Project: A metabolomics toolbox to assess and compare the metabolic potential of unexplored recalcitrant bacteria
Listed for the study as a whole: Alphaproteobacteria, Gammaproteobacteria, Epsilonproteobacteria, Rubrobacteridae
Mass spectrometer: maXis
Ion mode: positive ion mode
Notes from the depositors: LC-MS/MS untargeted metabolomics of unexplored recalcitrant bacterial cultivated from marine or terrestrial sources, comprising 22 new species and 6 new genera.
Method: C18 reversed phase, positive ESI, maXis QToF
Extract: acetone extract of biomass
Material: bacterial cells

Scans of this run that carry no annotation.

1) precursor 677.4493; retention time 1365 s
677.452 100
675.489 2

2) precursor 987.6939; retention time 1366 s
987.695 100
226.952 3

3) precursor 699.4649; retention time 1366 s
699.464 100
697.473 3
668.434 2
430.912 3
362.927 7
226.951 14
158.965 3
90.977 8

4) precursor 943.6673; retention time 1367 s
943.670 100
401.937 3
265.962 4
226.952 4
129.987 4
90.977 4

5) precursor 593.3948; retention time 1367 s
593.394 100

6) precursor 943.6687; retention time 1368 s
943.668 100
362.927 4
265.962 3
226.951 4
129.988 3
90.977 4

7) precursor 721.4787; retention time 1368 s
721.478 100
226.952 5

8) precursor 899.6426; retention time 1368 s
899.643 100
226.950 4
90.976 4

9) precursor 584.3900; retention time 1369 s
584.389 100
242.925 2
226.951 2

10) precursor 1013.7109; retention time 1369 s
1013.711 100
430.915 2
129.987 2
90.977 2

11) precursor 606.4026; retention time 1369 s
606.402 100
265.963 11
226.952 6
129.988 3
90.977 3

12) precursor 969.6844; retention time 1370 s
969.684 100
90.977 2

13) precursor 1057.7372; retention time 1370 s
1057.738 100
226.951 4

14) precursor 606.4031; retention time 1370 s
606.403 100
265.963 9
227.202 1
226.952 4
129.988 2
90.977 3

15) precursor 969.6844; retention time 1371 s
969.685 100

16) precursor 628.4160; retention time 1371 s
628.756 1
628.416 100

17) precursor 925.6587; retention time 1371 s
925.659 100
891.092 1
226.952 1
90.977 2

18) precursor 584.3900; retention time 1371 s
584.390 100
242.926 4

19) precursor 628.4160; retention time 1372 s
628.416 100
227.201 1

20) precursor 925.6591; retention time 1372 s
925.659 100
226.952 2
90.977 2

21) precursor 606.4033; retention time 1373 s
606.403 100
265.963 18
226.951 8
129.988 4
90.977 4

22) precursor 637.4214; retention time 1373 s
637.421 100
606.404 8
362.927 7
226.952 35
90.977 15

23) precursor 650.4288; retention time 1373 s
650.429 100
242.926 1
227.202 2

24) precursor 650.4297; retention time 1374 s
650.430 100
227.202 2
226.953 1

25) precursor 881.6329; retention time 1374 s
881.633 100
226.952 2

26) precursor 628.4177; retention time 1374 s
628.416 100

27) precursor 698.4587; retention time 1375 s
698.459 100
226.952 8

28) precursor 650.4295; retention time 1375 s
650.430 100
242.926 2
227.202 2
226.953 2

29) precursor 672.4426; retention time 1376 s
672.443 100
401.940 2
265.963 13
227.200 2
226.952 8
129.988 4
90.977 4

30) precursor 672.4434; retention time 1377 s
672.443 100
670.461 2
401.938 2
362.928 2
265.963 14
227.202 1
226.952 6
129.988 3
90.977 5

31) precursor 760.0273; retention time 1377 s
760.025 100
757.527 5
226.952 4

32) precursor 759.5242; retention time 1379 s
759.523 100
757.533 4
757.032 4
309.279 3

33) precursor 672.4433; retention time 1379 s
672.442 100
670.462 3
265.963 11
226.951 7
129.987 4
90.977 3

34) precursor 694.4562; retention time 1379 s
694.456 100
693.482 3

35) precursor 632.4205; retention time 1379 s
632.419 100
629.926 8
430.913 5
362.927 17
226.951 59
90.977 24

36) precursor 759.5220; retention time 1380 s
759.523 100
757.528 3
757.031 2
311.296 2
309.278 2
226.951 2

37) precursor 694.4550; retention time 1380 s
694.454 100
692.477 2

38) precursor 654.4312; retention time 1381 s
654.432 100
652.433 4
651.936 4

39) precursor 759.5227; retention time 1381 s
759.522 100
757.537 2
757.031 2
694.458 1
311.295 2
309.278 1

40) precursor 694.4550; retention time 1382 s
694.456 100
692.473 6

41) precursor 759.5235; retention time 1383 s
759.524 100
311.293 2
309.279 2

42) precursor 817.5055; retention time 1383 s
817.517 2
771.501 2
752.527 2
751.524 12
750.521 46
749.518 100
535.286 2
495.293 3

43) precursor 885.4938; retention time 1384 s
751.523 11
750.519 45
749.517 100
495.292 3

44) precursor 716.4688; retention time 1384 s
716.469 100
715.493 3

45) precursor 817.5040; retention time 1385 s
772.501 1
771.498 2
752.525 2
751.523 12
750.520 47
749.517 100
535.285 2
496.298 1
495.293 3
97.029 1
85.028 1
69.033 1

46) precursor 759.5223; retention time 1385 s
759.524 100
757.548 1
311.294 2
309.279 2

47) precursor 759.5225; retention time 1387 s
759.523 100
311.294 1
309.279 1

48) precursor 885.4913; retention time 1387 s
751.524 12
750.521 45
749.517 100
495.290 3

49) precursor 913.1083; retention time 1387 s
913.109 100
912.608 79
911.675 5

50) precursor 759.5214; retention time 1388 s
759.523 100
757.557 1
311.295 2
309.280 1

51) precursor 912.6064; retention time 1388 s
912.608 100
910.633 3
309.279 3

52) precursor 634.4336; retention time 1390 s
634.434 100
362.927 14
294.938 6
226.952 62
158.964 6
90.977 18

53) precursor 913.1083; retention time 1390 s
913.109 100
309.281 3

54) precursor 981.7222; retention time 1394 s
981.720 100
979.705 40

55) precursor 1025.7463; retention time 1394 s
1025.746 100
1023.734 45

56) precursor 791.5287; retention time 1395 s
791.528 100
760.527 2
760.024 3
759.524 4
733.642 2
537.303 3
509.270 3
226.952 2

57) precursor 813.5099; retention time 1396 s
813.510 100
749.517 37
531.253 4
226.952 4
104.993 4

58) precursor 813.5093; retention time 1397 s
813.510 100
749.518 23
559.285 3
531.255 3
104.992 5
62.981 3

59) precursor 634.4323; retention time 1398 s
634.434 100
226.953 7
90.977 3

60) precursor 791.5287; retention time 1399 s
791.528 100
789.505 2
537.304 3
509.273 3
